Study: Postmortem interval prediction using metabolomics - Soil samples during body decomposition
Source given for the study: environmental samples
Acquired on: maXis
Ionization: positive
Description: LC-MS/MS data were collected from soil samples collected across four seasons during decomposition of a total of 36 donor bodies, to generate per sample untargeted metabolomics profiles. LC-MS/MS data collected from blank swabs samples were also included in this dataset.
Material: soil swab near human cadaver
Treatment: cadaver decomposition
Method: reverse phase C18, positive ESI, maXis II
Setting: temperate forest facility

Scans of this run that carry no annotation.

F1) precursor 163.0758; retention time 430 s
strong (>30%): 163.079
medium (5-30%): 90.372 105.025 105.039

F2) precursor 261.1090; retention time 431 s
strong (>30%): 261.111
medium (5-30%): 261.075
weak (<5%): 261.536

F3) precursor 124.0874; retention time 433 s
strong (>30%): 124.067 124.088
medium (5-30%): 123.508
weak (<5%): 124.228

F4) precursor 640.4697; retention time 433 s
strong (>30%): 171.137 337.098 640.466
medium (5-30%): 133.090 165.131 171.087 172.133 209.120 227.203 228.198 232.100 255.187 255.231 269.239 270.242 271.245 293.167 307.195 325.146 325.201 330.173 333.185 365.135 414.247 524.337 579.399 637.394 637.437

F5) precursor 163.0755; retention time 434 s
strong (>30%): 163.078
medium (5-30%): 105.032

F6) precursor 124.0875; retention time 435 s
strong (>30%): 124.087
medium (5-30%): 107.090

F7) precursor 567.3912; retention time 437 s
strong (>30%): 567.387
medium (5-30%): 227.206 283.258
weak (<5%): 133.093 149.037 173.117 178.070 199.172 232.991 239.241 263.052 267.180 283.209 307.157 338.085 365.108 365.137 366.115 377.206 384.125 397.382 404.361 452.230 512.345 536.366 565.270 565.381 565.409

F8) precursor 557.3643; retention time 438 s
strong (>30%): 557.367
weak (<5%): 141.099 171.132 227.191 233.081 239.016 255.205 256.236 265.149 283.265 284.266 321.169 413.233 413.248 427.260 439.304 537.382 554.294 554.333 554.365 554.409 554.463 555.337 555.423

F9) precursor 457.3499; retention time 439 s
strong (>30%): 457.347
medium (5-30%): 142.096 177.116 307.228 308.269 455.301
weak (<5%): 217.153 243.210 253.089 267.198 307.269 307.848 315.192 329.257 339.215 353.227 381.183 396.274 419.308 423.288 423.323 435.280 455.253

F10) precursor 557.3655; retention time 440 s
strong (>30%): 175.134 215.050 227.195 228.201 247.183 255.236 256.235 267.267 283.242 303.192 369.117 485.313 485.358 538.338 554.409 554.453
medium (5-30%): 189.171 233.081 241.100 249.140 261.109 271.248 311.297 337.109 422.330 485.098 513.326 538.412

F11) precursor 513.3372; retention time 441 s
strong (>30%): 513.339
weak (<5%): 106.067 171.139 175.119 223.133 227.213 233.080 255.195 255.239 256.255 259.078 260.081 261.105 275.148 281.134 283.264 284.264 337.163 347.193 439.231 441.252 441.289 455.294 493.304 496.330 500.739 510.064 511.321

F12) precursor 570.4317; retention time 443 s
strong (>30%): 570.425
medium (5-30%): 122.070 147.100 171.120 177.054 178.102 199.162 207.039 219.047 227.200 228.185 239.128 247.051 258.173 275.028 289.138 302.212 309.241 309.279 314.204 349.175 369.369 371.214 516.332 567.370 568.375 568.419 568.482

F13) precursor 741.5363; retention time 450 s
strong (>30%): 283.262 675.470 741.529
medium (5-30%): 133.088 281.227 284.247 284.270 285.278 675.387 676.465 739.508
weak (<5%): 89.065 211.120 215.022 267.134 277.046 283.181 300.995 337.117 347.277 415.330 419.228 425.230 587.333 603.390 632.450 675.342 739.455

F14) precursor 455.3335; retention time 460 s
strong (>30%): 455.334
medium (5-30%): 170.136 170.155 226.222
weak (<5%): 175.154 179.105 198.162 198.182 198.193 199.162 205.162 213.040 215.018 226.187 227.198 253.063 314.296 332.281 383.176 391.304 417.214 436.413 438.350 439.358 439.397 450.212 453.219 453.293

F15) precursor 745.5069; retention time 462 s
strong (>30%): 745.501
medium (5-30%): 227.201 743.469 743.511
weak (<5%): 199.161 213.119 227.114 239.149 283.260 337.084 351.183 365.122 393.144 431.282 435.283 445.217 455.167 463.240 579.035 673.320 691.433 696.553 726.399 742.481 742.525 742.906 743.568 743.926

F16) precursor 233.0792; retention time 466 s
strong (>30%): 233.076
weak (<5%): 202.776

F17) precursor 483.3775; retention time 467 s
strong (>30%): 481.346 483.371
medium (5-30%): 97.099 125.100 265.248 353.227 409.340
weak (<5%): 120.844 125.039 177.127 181.126 189.107 190.112 191.116 227.133 233.147 239.211 304.670 445.322 468.316 480.269

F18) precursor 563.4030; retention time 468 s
strong (>30%): 171.138 199.169
medium (5-30%): 172.143 200.174 227.203 283.256 560.325 560.366 561.401
weak (<5%): 163.074 173.150 201.174 211.055 309.278 332.266 365.232 379.284 420.328

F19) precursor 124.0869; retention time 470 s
strong (>30%): 124.088
medium (5-30%): 124.068
weak (<5%): 124.538

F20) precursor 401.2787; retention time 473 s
strong (>30%): 401.280
weak (<5%): 85.103 143.072 146.916 148.909 215.176 261.124 269.247 279.125 327.206 399.090 399.133 399.308

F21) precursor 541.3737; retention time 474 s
strong (>30%): 541.366
medium (5-30%): 538.363
weak (<5%): 101.040 101.100 136.122 162.099 165.092 171.123 175.127 215.158 227.179 231.061 255.241 256.240 281.197 283.172 283.267 285.277 291.219 349.229 355.222 384.243 397.219 425.331 469.340 525.308 539.328 539.385

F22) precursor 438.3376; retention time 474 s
strong (>30%): 98.986 239.142 379.296
medium (5-30%): 93.074 116.997 127.081 199.168 206.194 211.207 239.108 240.135 247.200 255.210 380.292 380.315 422.332
weak (<5%): 194.198 249.175 262.188 289.218 423.216

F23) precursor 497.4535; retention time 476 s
strong (>30%): 497.450
medium (5-30%): 257.082 494.432 494.933
weak (<5%): 137.026 171.150 171.177 173.135 186.174 187.171 201.216 235.119 256.280 257.236 265.200 267.335 283.152 301.269 309.198 314.162 356.383 382.329 453.429 455.474 494.518 495.241 495.896 495.939

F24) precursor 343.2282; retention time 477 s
strong (>30%): 105.056 163.111
medium (5-30%): 106.059 117.037 121.130 163.064 175.151 204.220 325.281 341.360

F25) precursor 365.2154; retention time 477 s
strong (>30%): 365.213
weak (<5%): 99.004 107.108 111.020 123.145 131.114 133.128 158.837 161.166 171.147 183.160 193.229 201.201 205.818 213.186 227.226 233.247 241.247 243.155 247.281 269.287 289.773 323.913 362.750 363.408

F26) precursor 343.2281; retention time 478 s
strong (>30%): 163.110
medium (5-30%): 105.058 117.036 163.031 164.056 164.110 167.188 169.142 239.253 327.255

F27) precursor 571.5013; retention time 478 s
strong (>30%): 257.085 571.504
medium (5-30%): 165.030 165.054 165.170 167.064 183.067 191.025 193.053 211.137 227.234 239.074 240.068 255.060 258.078 259.092 261.161 283.330 310.033 311.140 313.164 359.301 369.224 385.345 387.252 443.334 499.390 569.527

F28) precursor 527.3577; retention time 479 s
strong (>30%): 527.356
medium (5-30%): 524.390 525.385
weak (<5%): 109.103 175.113 185.123 207.137 213.166 215.202 219.102 283.264 297.218 357.244 381.194 397.260 412.164 495.523 509.343 510.392 523.793 524.938 525.258

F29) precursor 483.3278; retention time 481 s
strong (>30%): 483.321
medium (5-30%): 117.095 173.149 215.109 423.375
weak (<5%): 175.103 239.143 244.158 293.164 329.196 369.233 376.020 387.277 433.237 463.288 465.279 465.357 465.398 481.258 481.358

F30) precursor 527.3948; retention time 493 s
strong (>30%): 527.396
medium (5-30%): 125.098 525.378
weak (<5%): 81.070 170.140 172.098 182.163 198.195 215.154 227.130 227.191 228.136 241.117 243.097 243.128 246.133 252.245 271.118 297.246 319.301 333.246 341.301 456.285 474.302 483.369 510.348 511.372 512.401

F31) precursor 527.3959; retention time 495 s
strong (>30%): 527.394
medium (5-30%): 181.099 183.086 189.124 197.157 225.183 249.132 283.261 509.398 511.383 525.397
weak (<5%): 105.070 120.128 170.150 198.183 199.179 227.137 229.079 243.129 245.174 270.181 278.870 281.015 355.297 447.397 510.442 525.446

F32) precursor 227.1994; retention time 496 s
strong (>30%): 227.198
medium (5-30%): 101.425 169.126
weak (<5%): 209.151

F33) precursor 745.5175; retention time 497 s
strong (>30%): 745.508
medium (5-30%): 133.091 227.202 228.214 311.295 365.131 742.511
weak (<5%): 171.139 175.118 184.069 195.138 227.149 227.176 255.005 255.242 308.133 327.316 337.112 411.365 445.181 559.299 577.350 601.320 681.465 741.505 741.554 743.356 743.551

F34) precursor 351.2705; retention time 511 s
strong (>30%): 98.984
medium (5-30%): 98.963 116.990 233.068 233.237 239.128 293.158 349.195
weak (<5%): 211.109

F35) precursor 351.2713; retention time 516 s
strong (>30%): 98.985
medium (5-30%): 100.069 116.910 116.996 171.111 239.144 311.261

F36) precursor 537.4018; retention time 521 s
strong (>30%): 227.173 282.292 535.335 535.390
medium (5-30%): 124.094 169.124 251.126 253.132 255.146 255.171 263.166 279.197 282.983 284.257 297.155 337.120 339.312 397.320 534.490

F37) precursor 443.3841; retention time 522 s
strong (>30%): 109.096 147.120 149.129 175.145 407.375 425.363
medium (5-30%): 81.066 91.053 95.088 96.089 109.054 137.139 153.086 163.090 163.143 165.077 165.131 167.139 177.162 188.142 191.090 227.179 229.192 231.246 249.209 300.286 325.298 329.203

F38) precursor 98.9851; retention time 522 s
strong (>30%): 98.984
medium (5-30%): 98.069 98.915

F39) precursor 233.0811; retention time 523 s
strong (>30%): 233.080
medium (5-30%): 158.111

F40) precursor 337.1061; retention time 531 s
strong (>30%): 321.273

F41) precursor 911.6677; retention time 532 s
strong (>30%): 227.201
medium (5-30%): 171.138 228.203 255.234 283.265 911.661
weak (<5%): 199.169 284.255 845.589

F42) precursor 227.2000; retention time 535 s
strong (>30%): 227.200
medium (5-30%): 123.122 191.144 209.146

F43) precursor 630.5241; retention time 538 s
strong (>30%): 226.216 254.247 630.525
medium (5-30%): 173.149 227.217 228.209 238.170 255.244 256.253 282.281 323.294
weak (<5%): 117.093 175.136 199.182 233.166 282.239 420.328 448.329 448.373

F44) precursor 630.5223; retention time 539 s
strong (>30%): 226.217 254.247 630.527
medium (5-30%): 117.091 175.106 175.139 198.183 227.217 233.172 255.237 282.283 283.248 323.288
weak (<5%): 83.085 135.079 167.109 199.171 238.163 255.176 282.257 310.303 386.302 420.343 421.352 430.338 448.351 448.392 628.488

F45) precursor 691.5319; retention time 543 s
strong (>30%): 227.200
medium (5-30%): 171.137 199.169 228.204 255.233 283.262 284.267

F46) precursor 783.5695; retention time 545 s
strong (>30%): 227.204 228.204
medium (5-30%): 98.983 171.099 171.141 177.128 199.173 200.179 209.157 255.233 256.236 283.265 307.259 309.277 310.283 313.205 367.370 435.366 447.289 501.311 639.862 640.422 780.492 780.627 781.622 781.668
weak (<5%): 172.124 179.140

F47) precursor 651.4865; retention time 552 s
strong (>30%): 337.111 651.478
medium (5-30%): 98.990 151.111 187.107 228.204 283.259 311.287 323.232 351.261 479.387 649.530
weak (<5%): 109.050 115.117 175.113 227.221 228.077 229.207 251.131 279.176 284.280 291.110 302.171 338.102 375.263 410.341 466.311 649.059

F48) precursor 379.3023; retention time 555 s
strong (>30%): 98.984
medium (5-30%): 116.979 116.995 135.007 140.011 195.124 227.196 230.107 239.134 241.154 281.167
weak (<5%): 277.162

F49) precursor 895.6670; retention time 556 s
strong (>30%): 227.200 255.231
medium (5-30%): 171.136 199.169 228.203 256.233 283.263 284.266 311.296 895.672
weak (<5%): 271.231 387.306

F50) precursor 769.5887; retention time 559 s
strong (>30%): 769.586
medium (5-30%): 487.324 767.572
weak (<5%): 117.083 171.116 173.138 175.122 227.197 233.171 235.176 255.220 256.229 287.285 304.294 305.219 311.222 381.177 412.252 429.273 430.316 431.235 445.278 446.283 485.316 488.328 766.573 767.544 767.783

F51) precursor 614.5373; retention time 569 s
strong (>30%): 226.218 254.252 282.282 614.544
medium (5-30%): 227.202 228.206 255.188 255.236 256.245 282.241 283.268 284.273 376.306 404.340 432.365 433.381
weak (<5%): 105.095 113.057 175.119 176.125 194.137 195.119 198.188 203.152 228.174 253.152 270.278
